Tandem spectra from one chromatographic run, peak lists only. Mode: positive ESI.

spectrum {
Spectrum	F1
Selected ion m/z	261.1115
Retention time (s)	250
peak_mz | RelativeIntensity
:--- | :---
261.1113 | 999
249.1270 | 114
235.1217 | 101
224.9238 | 130
220.1383 | 123
214.9316 | 149
209.0792 | 130
199.0452 | 41
197.0663 | 180
197.0105 | 145
191.8469 | 66
180.0561 | 57
172.1415 | 136
149.1342 | 98
97.9881 | 54
80.9485 | 158
}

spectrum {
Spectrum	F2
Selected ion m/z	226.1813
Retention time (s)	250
peak_mz | RelativeIntensity
:--- | :---
226.1798 | 999
214.1043 | 476
209.9745 | 270
209.1526 | 174
209.0620 | 293
205.1180 | 174
202.9816 | 309
198.1847 | 301
191.1423 | 151
183.0656 | 349
181.9586 | 285
176.1148 | 285
165.0939 | 285
163.1422 | 444
159.9697 | 412
155.0674 | 468
151.1985 | 341
151.0836 | 230
138.1242 | 278
132.9585 | 246
114.0906 | 246
111.0813 | 420
107.0828 | 452
85.0981 | 396
}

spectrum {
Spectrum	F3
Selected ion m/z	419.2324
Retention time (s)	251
peak_mz | RelativeIntensity
:--- | :---
419.2331 | 559
401.2209 | 999
386.4362 | 297
383.2108 | 588
365.8175 | 247
334.1728 | 252
331.1619 | 302
286.1276 | 376
280.1549 | 262
250.0417 | 247
246.1281 | 311
246.0199 | 252
245.1402 | 519
239.1556 | 247
231.1242 | 994
227.1302 | 425
201.1109 | 717
188.0998 | 257
169.0996 | 237
157.0861 | 415
151.8990 | 257
143.0052 | 267
125.0895 | 262
123.0794 | 292
111.0815 | 252
111.0395 | 237
109.0990 | 257
107.0891 | 267
}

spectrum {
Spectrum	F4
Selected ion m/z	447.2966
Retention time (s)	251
peak_mz | RelativeIntensity
:--- | :---
447.2933 | 999
445.2626 | 130
431.2548 | 66
429.6908 | 76
413.2222 | 79
403.0993 | 73
366.0268 | 76
341.0686 | 73
332.8979 | 81
328.8749 | 81
319.1980 | 63
307.1545 | 62
269.1433 | 71
261.1086 | 84
233.0892 | 92
221.1549 | 65
217.1478 | 62
187.0321 | 63
185.1275 | 71
157.1076 | 93
135.0423 | 95
132.0361 | 84
129.0706 | 82
125.0979 | 95
123.0463 | 81
114.0865 | 74
102.0698 | 71
93.0744 | 92
}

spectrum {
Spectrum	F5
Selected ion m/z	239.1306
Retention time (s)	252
peak_mz | RelativeIntensity
:--- | :---
216.9925 | 166
210.1593 | 142
209.0824 | 45
209.0536 | 94
208.0943 | 135
194.2485 | 59
193.9686 | 49
189.8414 | 104
188.0207 | 118
183.0390 | 97
169.0815 | 219
164.0761 | 104
163.0751 | 999
149.9492 | 166
144.8736 | 42
105.0360 | 180
}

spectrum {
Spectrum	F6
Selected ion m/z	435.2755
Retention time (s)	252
peak_mz | RelativeIntensity
:--- | :---
435.2724 | 999
432.2259 | 144
427.2043 | 138
423.1239 | 127
419.8900 | 124
414.2078 | 133
386.0962 | 150
384.0394 | 169
377.2721 | 172
375.2217 | 135
350.1716 | 155
333.2100 | 155
320.1474 | 127
303.2143 | 130
293.1826 | 135
251.1184 | 121
207.0684 | 116
206.0537 | 116
201.1104 | 135
201.0117 | 124
181.0532 | 155
155.0998 | 133
145.0939 | 113
133.9007 | 127
131.0826 | 121
125.0977 | 169
123.0882 | 116
121.0972 | 119
}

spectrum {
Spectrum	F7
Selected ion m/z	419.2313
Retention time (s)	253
peak_mz | RelativeIntensity
:--- | :---
401.2559 | 541
401.2195 | 659
362.3596 | 395
361.6709 | 409
361.2399 | 430
339.1277 | 381
332.1573 | 368
332.1175 | 368
330.1595 | 541
281.1773 | 347
245.1344 | 603
238.2517 | 388
231.1233 | 603
228.1420 | 395
227.1276 | 583
223.8809 | 381
213.1120 | 846
213.0637 | 340
205.0923 | 361
201.1158 | 617
178.0574 | 388
173.1501 | 395
173.0595 | 368
148.9253 | 354
129.0548 | 999
125.0916 | 478
111.0827 | 333
102.0716 | 555
}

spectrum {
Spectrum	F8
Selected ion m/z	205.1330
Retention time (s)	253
peak_mz | RelativeIntensity
:--- | :---
196.1348 | 850
192.7873 | 659
191.9707 | 255
185.1028 | 957
179.1338 | 617
179.0939 | 787
178.1154 | 999
164.9712 | 553
164.0452 | 765
149.8369 | 808
145.9309 | 829
131.1689 | 935
83.0864 | 978
}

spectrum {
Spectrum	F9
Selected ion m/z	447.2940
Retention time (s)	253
peak_mz | RelativeIntensity
:--- | :---
447.2935 | 999
445.2605 | 100
445.2109 | 200
445.0459 | 91
439.7239 | 109
433.2553 | 96
417.8661 | 87
417.1753 | 113
395.9747 | 130
387.9657 | 100
386.7170 | 106
335.1472 | 89
320.0899 | 89
311.0876 | 82
296.1317 | 96
267.1529 | 98
263.1243 | 100
261.1504 | 100
258.0708 | 98
257.1164 | 106
255.1493 | 96
252.1244 | 82
245.1329 | 96
244.1761 | 109
237.0621 | 91
223.0901 | 89
203.1430 | 85
201.0536 | 98
}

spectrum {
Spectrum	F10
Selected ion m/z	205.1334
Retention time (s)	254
peak_mz | RelativeIntensity
:--- | :---
205.1306 | 999
203.1090 | 261
194.1084 | 191
194.0096 | 56
186.9568 | 146
185.1064 | 171
183.9922 | 138
179.1230 | 149
178.1178 | 236
177.0369 | 126
177.0104 | 101
176.0960 | 174
163.1724 | 70
158.9573 | 112
149.1048 | 129
148.0793 | 90
143.9911 | 93
142.9763 | 135
107.0538 | 90
}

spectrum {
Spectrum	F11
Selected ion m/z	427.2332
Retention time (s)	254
peak_mz | RelativeIntensity
:--- | :---
427.2307 | 999
425.3153 | 385
425.2485 | 186
425.2167 | 357
407.1934 | 141
400.1168 | 145
398.2055 | 186
393.2599 | 129
388.8981 | 125
387.2134 | 135
383.1734 | 151
380.6548 | 183
378.9261 | 154
365.1320 | 148
358.1389 | 141
353.0795 | 129
271.1496 | 157
267.1145 | 141
239.1249 | 186
216.0670 | 180
211.1314 | 138
211.0932 | 161
193.1407 | 164
191.1117 | 145
188.8091 | 145
153.0921 | 122
117.0903 | 157
111.0790 | 125
}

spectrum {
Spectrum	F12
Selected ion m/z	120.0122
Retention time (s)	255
peak_mz | RelativeIntensity
:--- | :---
120.0120 | 999
102.0092 | 240
78.9867 | 251
}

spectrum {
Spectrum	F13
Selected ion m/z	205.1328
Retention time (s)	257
peak_mz | RelativeIntensity
:--- | :---
205.1295 | 999
203.1048 | 132
202.9306 | 63
195.0779 | 129
194.1053 | 398
194.0653 | 104
193.8825 | 23
193.0968 | 127
192.0755 | 114
187.0047 | 86
186.9503 | 68
185.9916 | 104
185.0945 | 152
184.0815 | 74
183.9898 | 43
181.0075 | 137
180.9834 | 101
180.1095 | 101
179.0701 | 61
178.1297 | 243
176.0594 | 160
163.9409 | 107
152.9718 | 96
144.0296 | 91
140.8654 | 28
118.9443 | 89
113.9631 | 107
}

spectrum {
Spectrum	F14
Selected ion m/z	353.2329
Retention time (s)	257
peak_mz | RelativeIntensity
:--- | :---
353.2284 | 999
351.2200 | 440
336.9923 | 271
334.1978 | 192
319.1905 | 231
316.1879 | 169
310.1483 | 186
305.2189 | 277
271.0650 | 372
255.1177 | 226
254.2004 | 175
254.0387 | 265
241.1440 | 429
238.2488 | 192
226.1036 | 198
220.0026 | 237
217.0772 | 209
209.9919 | 181
209.0620 | 220
207.1358 | 412
189.1157 | 254
171.1097 | 339
163.1307 | 164
153.1244 | 282
153.0900 | 164
140.1417 | 198
101.0955 | 265
100.1100 | 231
}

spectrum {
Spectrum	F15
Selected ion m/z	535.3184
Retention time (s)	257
peak_mz | RelativeIntensity
:--- | :---
535.3199 | 999
533.7983 | 822
533.4767 | 872
533.3162 | 973
518.7603 | 683
517.3049 | 746
515.6755 | 632
514.2358 | 619
497.1737 | 746
458.2714 | 683
439.7252 | 670
417.1471 | 746
387.4451 | 695
372.6963 | 758
358.1320 | 657
316.1419 | 683
275.1636 | 733
264.1546 | 607
261.0991 | 720
247.1470 | 657
242.1387 | 796
213.0580 | 784
207.1540 | 758
206.0934 | 822
203.1035 | 733
171.1071 | 619
135.0814 | 733
123.1212 | 720
}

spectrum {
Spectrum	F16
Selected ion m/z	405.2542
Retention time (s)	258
peak_mz | RelativeIntensity
:--- | :---
405.2506 | 688
403.2433 | 696
394.1409 | 442
390.2172 | 344
388.2415 | 843
387.2426 | 999
385.0883 | 426
373.2457 | 385
369.2272 | 516
367.1422 | 352
359.0700 | 344
350.1974 | 426
341.2373 | 360
326.2433 | 385
325.2705 | 434
313.2068 | 352
266.1627 | 360
253.1710 | 549
238.1261 | 491
236.0896 | 410
227.1282 | 418
222.0814 | 410
217.1456 | 385
217.1037 | 385
171.0994 | 720
126.1006 | 369
125.0976 | 459
113.1261 | 336
}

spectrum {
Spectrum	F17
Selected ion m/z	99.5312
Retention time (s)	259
peak_mz | RelativeIntensity
:--- | :---
97.0259 | 999
81.6353 | 105
}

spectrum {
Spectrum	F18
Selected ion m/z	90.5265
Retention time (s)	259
peak_mz | RelativeIntensity
:--- | :---
89.0210 | 289
88.9215 | 144
88.0227 | 999
87.9900 | 271
80.0510 | 96
79.0204 | 668
}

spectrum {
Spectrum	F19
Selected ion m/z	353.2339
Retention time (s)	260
peak_mz | RelativeIntensity
:--- | :---
353.2312 | 999
351.2061 | 267
351.1678 | 128
351.0431 | 139
349.8108 | 142
348.0275 | 160
335.2026 | 121
316.2415 | 178
313.1367 | 121
306.1409 | 153
298.9970 | 132
293.1724 | 114
293.1111 | 110
291.2176 | 167
272.0683 | 174
267.7975 | 185
247.1318 | 110
243.1305 | 167
241.1418 | 331
239.1372 | 156
196.1129 | 135
176.1178 | 185
153.0927 | 139
135.0493 | 181
123.0772 | 167
121.0994 | 160
109.1073 | 146
103.0366 | 220
}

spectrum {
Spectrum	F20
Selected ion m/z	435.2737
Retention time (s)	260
peak_mz | RelativeIntensity
:--- | :---
435.2703 | 999
433.2429 | 672
417.2499 | 277
416.2343 | 237
415.2324 | 277
399.1122 | 265
396.6645 | 237
385.1121 | 350
378.2154 | 277
372.1518 | 237
361.1613 | 310
356.1668 | 305
345.1173 | 293
337.1681 | 390
327.1640 | 299
324.0632 | 260
301.1986 | 254
293.1384 | 271
277.1901 | 260
227.1788 | 322
161.0560 | 254
149.0689 | 260
145.1035 | 344
133.1010 | 277
124.0832 | 463
123.0419 | 288
114.1290 | 350
83.0884 | 293
}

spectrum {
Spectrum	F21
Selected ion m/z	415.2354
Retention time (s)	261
peak_mz | RelativeIntensity
:--- | :---
415.2401 | 999
413.2518 | 559
398.2618 | 352
396.2441 | 336
382.1820 | 336
377.1944 | 368
374.3722 | 304
373.1956 | 336
361.1910 | 392
353.8654 | 352
333.2023 | 368
329.1306 | 304
320.6810 | 376
303.1031 | 312
258.7616 | 480
245.9978 | 328
227.1216 | 376
227.0676 | 408
202.7748 | 392
191.0763 | 471
189.1075 | 512
186.9176 | 344
181.0509 | 312
174.0621 | 416
171.1029 | 512
125.0961 | 719
97.0997 | 456
76.9148 | 368
}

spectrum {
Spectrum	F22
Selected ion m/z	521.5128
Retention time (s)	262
peak_mz | RelativeIntensity
:--- | :---
519.6803 | 427
519.3276 | 514
519.2824 | 999
519.1636 | 524
513.2846 | 659
511.7583 | 504
511.2230 | 504
510.7779 | 495
510.7419 | 592
510.2746 | 495
485.7631 | 427
485.2766 | 465
478.1440 | 592
455.1008 | 601
390.7759 | 456
296.1490 | 436
283.9557 | 427
275.1471 | 465
265.1382 | 620
248.8823 | 582
212.1706 | 427
191.1506 | 640
177.1140 | 504
137.0720 | 475
133.0847 | 475
131.1075 | 417
130.0597 | 475
87.0503 | 688
}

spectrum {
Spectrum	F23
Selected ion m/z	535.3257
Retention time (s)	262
peak_mz | RelativeIntensity
:--- | :---
535.3217 | 999
533.3137 | 977
533.2828 | 367
527.2795 | 375
518.3101 | 323
517.3177 | 330
515.2917 | 316
437.2015 | 404
423.1520 | 353
388.1619 | 345
378.1916 | 330
357.1316 | 323
336.1896 | 353
326.9333 | 441
321.0658 | 389
319.8838 | 316
301.9788 | 426
301.0843 | 330
297.1081 | 323
293.7614 | 309
279.1568 | 309
275.1405 | 330
261.0927 | 330
235.0394 | 448
177.0515 | 367
176.0806 | 301
168.1077 | 309
124.0786 | 382
}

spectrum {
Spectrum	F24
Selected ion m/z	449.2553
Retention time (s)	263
peak_mz | RelativeIntensity
:--- | :---
447.2848 | 544
447.2554 | 999
442.1597 | 374
439.2787 | 366
423.1681 | 382
421.7578 | 366
401.2280 | 357
389.2085 | 415
375.1728 | 349
347.1554 | 398
341.2149 | 374
339.2779 | 390
315.1771 | 504
270.0670 | 406
263.1598 | 536
259.0814 | 480
245.1346 | 390
237.1540 | 382
227.1274 | 357
207.0938 | 366
196.0763 | 349
189.1210 | 366
188.1077 | 504
183.1547 | 349
161.0607 | 431
137.0649 | 382
135.0836 | 447
91.0514 | 487
}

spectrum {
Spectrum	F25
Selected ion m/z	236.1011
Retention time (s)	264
peak_mz | RelativeIntensity
:--- | :---
236.1019 | 999
229.0650 | 115
227.0617 | 104
219.0509 | 171
218.8714 | 145
210.0409 | 48
209.1109 | 167
208.1314 | 123
206.0392 | 182
205.0953 | 134
201.1553 | 130
200.1327 | 41
195.1113 | 175
191.0324 | 85
188.0178 | 119
176.9155 | 193
166.0973 | 208
160.0578 | 145
145.0554 | 167
143.1050 | 204
124.9997 | 137
}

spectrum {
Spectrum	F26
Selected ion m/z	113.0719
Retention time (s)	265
peak_mz | RelativeIntensity
:--- | :---
113.0725 | 999
110.5119 | 893
86.1989 | 489
86.0567 | 829
}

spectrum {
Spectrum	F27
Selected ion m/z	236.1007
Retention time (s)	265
peak_mz | RelativeIntensity
:--- | :---
234.2232 | 531
227.0648 | 518
226.9809 | 190
213.2266 | 202
213.0669 | 417
212.8173 | 266
211.2419 | 531
203.0838 | 582
198.9304 | 556
190.1127 | 531
189.0858 | 417
181.0665 | 404
171.0968 | 455
169.0582 | 645
168.0950 | 683
159.1157 | 645
149.0324 | 657
126.1007 | 455
98.1064 | 518
97.1023 | 999
91.0535 | 518
}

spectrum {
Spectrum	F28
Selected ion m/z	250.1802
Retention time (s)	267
peak_mz | RelativeIntensity
:--- | :---
250.1816 | 999
243.1302 | 235
242.1729 | 277
242.1234 | 261
237.1267 | 146
233.1893 | 94
233.1225 | 303
232.0685 | 293
229.1042 | 194
228.0158 | 220
217.0421 | 214
205.1182 | 277
182.9447 | 277
181.9400 | 146
161.8620 | 157
153.0458 | 241
149.0615 | 199
129.0908 | 162
97.9941 | 293
}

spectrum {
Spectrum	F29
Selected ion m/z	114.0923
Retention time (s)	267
peak_mz | RelativeIntensity
:--- | :---
114.0927 | 999
86.0576 | 290
}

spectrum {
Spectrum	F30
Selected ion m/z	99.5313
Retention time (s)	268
peak_mz | RelativeIntensity
:--- | :---
97.0259 | 775
90.6913 | 207
87.0058 | 999
79.6085 | 258
}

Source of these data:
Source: Homo sapiens
Instrument: maXis
Extract: ethanol-water (1:1)
Method: C18 reverse phase, ESI positive, maXis
Material: mobile phone surface swab
Title: Trace detection of skin molecules on objects Volunteers 1-11 MS/MS Data
